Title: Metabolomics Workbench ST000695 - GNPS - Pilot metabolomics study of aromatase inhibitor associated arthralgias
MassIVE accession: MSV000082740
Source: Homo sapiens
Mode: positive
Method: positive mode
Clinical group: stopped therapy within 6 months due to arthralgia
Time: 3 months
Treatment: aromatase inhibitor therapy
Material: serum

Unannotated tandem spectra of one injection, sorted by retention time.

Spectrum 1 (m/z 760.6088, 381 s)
{86.098, 3}, {125.000, 6}, {184.073, 100}, {185.076, 55}, {186.077, 29}, {497.343, 2}, {498.345, 2}, {758.132, 11}

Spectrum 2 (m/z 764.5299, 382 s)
{184.073, 2}, {579.533, 52}, {623.503, 100}, {764.528, 98}

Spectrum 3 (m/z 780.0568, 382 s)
{184.073, 52}, {185.076, 5}, {575.498, 1}, {597.485, 9}, {721.476, 10}, {758.568, 72}, {759.573, 100}, {760.573, 48}, {761.576, 1}, {780.047, 1}

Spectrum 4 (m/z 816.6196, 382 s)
{184.073, 13}, {758.568, 100}, {816.617, 14}

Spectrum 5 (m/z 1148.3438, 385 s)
{184.072, 7}, {579.533, 1}, {597.485, 3}, {721.474, 7}, {722.486, 1}, {746.566, 3}, {758.567, 80}, {759.570, 11}, {760.572, 2}, {772.588, 1}, {780.548, 100}, {781.551, 11}, {1148.338, 26}

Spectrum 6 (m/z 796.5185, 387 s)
{184.073, 25}, {579.534, 15}, {580.537, 100}, {607.559, 2}, {613.455, 1}, {737.450, 19}, {779.561, 15}, {784.582, 6}, {785.585, 3}, {786.585, 1}, {793.993, 1}

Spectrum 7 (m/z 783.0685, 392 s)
{86.098, 1}, {125.000, 3}, {184.074, 100}, {185.077, 4}, {597.485, 1}, {721.479, 1}, {747.497, 2}, {758.572, 10}, {759.574, 7}, {780.550, 10}, {781.557, 9}, {783.066, 3}

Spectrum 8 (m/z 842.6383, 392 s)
{184.074, 12}, {784.586, 100}, {842.639, 14}

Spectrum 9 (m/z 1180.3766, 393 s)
{184.074, 6}, {758.570, 50}, {759.570, 6}, {782.570, 1}, {784.586, 100}, {785.587, 12}

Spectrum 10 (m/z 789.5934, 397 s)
{184.072, 17}, {185.076, 3}, {186.078, 4}, {187.081, 1}, {188.083, 1}, {606.488, 1}, {729.479, 1}, {730.479, 6}, {731.604, 39}, {735.485, 1}, {758.573, 1}, {759.584, 1}, {760.594, 1}, {772.579, 3}, {773.585, 1}, {784.586, 2}, {785.583, 2}, {786.612, 1}, {789.593, 100}

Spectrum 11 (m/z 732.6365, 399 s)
{86.098, 2}, {125.000, 4}, {184.073, 100}, {185.076, 30}, {714.597, 7}, {730.259, 4}

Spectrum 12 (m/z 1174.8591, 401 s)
{184.073, 22}, {731.604, 14}, {732.607, 11}, {733.618, 5}, {734.561, 18}, {735.573, 10}, {742.596, 4}, {744.582, 7}, {746.566, 8}, {753.571, 5}, {754.602, 5}, {758.570, 54}, {759.544, 5}, {759.575, 21}, {766.569, 13}, {772.582, 50}, {773.586, 32}, {780.550, 13}, {781.542, 6}, {782.536, 4}, {782.569, 4}, {784.583, 100}, {785.587, 51}, {786.587, 13}, {788.580, 4}, {796.586, 11}, {797.563, 5}, {797.593, 5}, {806.562, 28}, {807.565, 13}, {808.586, 18}, {809.592, 8}, {810.601, 19}, {811.606, 9}, {832.582, 4}, {1174.854, 72}

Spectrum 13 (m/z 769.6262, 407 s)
{125.000, 1}, {184.073, 47}, {185.076, 8}, {628.538, 2}, {760.583, 100}, {761.587, 88}, {762.588, 6}, {767.126, 1}

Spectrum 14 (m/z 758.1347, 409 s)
{86.097, 1}, {125.001, 2}, {184.073, 100}, {185.076, 3}, {739.608, 1}

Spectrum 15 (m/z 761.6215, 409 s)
{86.098, 4}, {125.000, 10}, {166.063, 1}, {184.073, 100}, {184.850, 3}, {184.962, 7}, {185.076, 39}, {186.059, 1}, {496.338, 3}, {497.342, 4}, {505.346, 2}, {578.520, 3}, {759.144, 19}

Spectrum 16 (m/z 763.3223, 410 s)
{124.999, 3}, {184.073, 100}, {185.076, 35}, {186.077, 23}, {187.080, 3}, {761.139, 3}

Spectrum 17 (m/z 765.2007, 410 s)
{124.999, 5}, {127.004, 3}, {184.073, 100}, {185.077, 55}, {186.077, 56}, {187.081, 11}, {188.090, 3}, {362.287, 3}, {579.535, 20}, {580.536, 65}, {580.578, 7}, {734.558, 3}, {745.603, 11}, {750.588, 13}, {751.559, 9}, {752.532, 4}, {760.571, 10}, {760.598, 9}, {761.588, 24}, {762.597, 17}, {763.141, 3}, {763.591, 13}

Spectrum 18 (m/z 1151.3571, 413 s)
{184.073, 9}, {577.506, 2}, {599.492, 2}, {599.506, 3}, {723.495, 6}, {724.497, 2}, {744.579, 3}, {745.597, 4}, {746.596, 3}, {747.576, 1}, {747.605, 1}, {748.582, 6}, {756.560, 1}, {758.555, 3}, {760.585, 100}, {761.590, 21}, {762.593, 5}, {763.589, 1}, {780.606, 3}, {781.550, 2}, {781.575, 2}, {782.568, 97}, {782.629, 2}, {783.568, 16}, {784.590, 1}, {794.629, 1}, {808.576, 3}, {1151.360, 38}

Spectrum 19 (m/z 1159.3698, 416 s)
{184.071, 45}, {744.564, 15}, {744.597, 15}, {745.608, 46}, {746.624, 15}, {746.642, 13}, {748.557, 6}, {756.590, 12}, {760.564, 19}, {760.590, 81}, {761.549, 6}, {761.582, 36}, {761.610, 10}, {762.578, 57}, {762.614, 9}, {763.610, 30}, {770.599, 73}, {770.623, 19}, {771.593, 23}, {771.632, 10}, {772.575, 39}, {772.606, 9}, {773.587, 15}, {786.600, 100}, {787.597, 84}, {788.592, 6}, {788.616, 21}, {789.606, 12}, {798.594, 22}, {808.576, 12}, {810.588, 34}, {811.595, 9}, {811.615, 9}, {812.606, 6}, {1159.353, 7}, {1159.375, 43}

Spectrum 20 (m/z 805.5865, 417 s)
{184.072, 57}, {502.324, 51}, {503.350, 5}, {504.335, 5}, {506.363, 46}, {603.538, 30}, {622.545, 4}, {622.565, 11}, {651.537, 7}, {663.439, 20}, {665.445, 5}, {665.472, 4}, {746.519, 7}, {758.550, 6}, {760.551, 4}, {760.588, 13}, {761.458, 3}, {765.489, 19}, {782.571, 5}, {783.570, 6}, {783.632, 7}, {784.591, 4}, {786.604, 100}, {787.574, 3}, {787.606, 19}, {788.596, 10}, {803.036, 7}

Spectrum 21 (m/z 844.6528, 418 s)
{184.073, 12}, {786.600, 100}, {844.649, 16}

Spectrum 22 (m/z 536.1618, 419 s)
{147.063, 11}, {149.041, 2}, {207.040, 3}, {221.085, 9}, {223.062, 3}, {225.044, 2}, {265.020, 4}, {266.996, 1}, {281.050, 87}, {281.083, 2}, {297.083, 3}, {299.062, 9}, {325.007, 1}, {326.962, 16}, {341.015, 11}, {341.026, 2}, {344.982, 3}, {359.027, 4}, {399.017, 1}, {415.038, 26}, {503.108, 33}, {503.126, 5}, {519.140, 30}, {536.167, 100}

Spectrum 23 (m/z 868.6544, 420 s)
{184.072, 10}, {810.598, 100}, {811.590, 2}, {868.649, 15}

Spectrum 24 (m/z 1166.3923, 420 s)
{184.072, 8}, {758.561, 2}, {759.570, 2}, {760.583, 42}, {761.584, 5}, {786.599, 100}, {787.600, 14}, {788.613, 2}

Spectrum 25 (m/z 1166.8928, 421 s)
{184.073, 10}, {759.570, 1}, {760.582, 47}, {761.586, 24}, {762.583, 1}, {786.597, 100}, {786.695, 2}, {787.602, 50}, {788.606, 6}

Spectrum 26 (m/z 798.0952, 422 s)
{86.097, 1}, {125.000, 1}, {146.982, 2}, {184.073, 55}, {185.076, 6}, {186.079, 1}, {502.328, 4}, {503.334, 1}, {506.359, 2}, {603.535, 4}, {604.539, 4}, {625.514, 12}, {626.519, 8}, {749.510, 18}, {750.515, 12}, {751.505, 1}, {786.601, 100}, {787.601, 85}, {788.600, 10}, {789.609, 6}, {790.612, 5}, {791.631, 2}, {798.093, 19}

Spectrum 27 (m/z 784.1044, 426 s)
{125.000, 2}, {184.073, 100}, {185.075, 4}, {758.566, 2}, {760.578, 4}, {762.584, 4}, {763.589, 2}, {782.559, 2}

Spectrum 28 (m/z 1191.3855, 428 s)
{184.073, 9}, {749.513, 1}, {750.509, 2}, {760.585, 3}, {774.603, 11}, {775.599, 11}, {776.602, 3}, {782.568, 2}, {784.590, 3}, {785.586, 1}, {786.598, 100}, {787.604, 52}, {788.603, 13}, {789.609, 2}, {808.582, 27}, {809.584, 27}, {810.598, 35}, {811.608, 5}, {812.617, 9}, {813.615, 3}, {834.605, 1}, {835.601, 1}, {836.616, 3}, {1191.390, 40}

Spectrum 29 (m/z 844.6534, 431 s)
{184.073, 11}, {786.599, 100}, {844.647, 19}

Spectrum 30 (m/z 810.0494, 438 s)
{124.999, 2}, {146.981, 2}, {184.073, 100}, {185.077, 2}, {604.543, 3}, {625.524, 3}, {626.523, 6}, {626.571, 2}, {627.507, 2}, {627.528, 2}, {651.543, 3}, {667.942, 1}, {725.478, 1}, {748.550, 2}, {750.512, 7}, {750.563, 3}, {751.522, 2}, {759.650, 2}, {760.645, 3}, {762.602, 4}, {781.632, 2}, {784.592, 8}, {785.586, 3}, {785.634, 5}, {785.660, 8}, {786.592, 5}, {786.640, 2}, {786.678, 1}, {787.594, 2}, {787.623, 2}, {788.589, 2}, {788.633, 1}, {789.615, 2}, {806.596, 1}, {807.636, 15}, {808.001, 3}
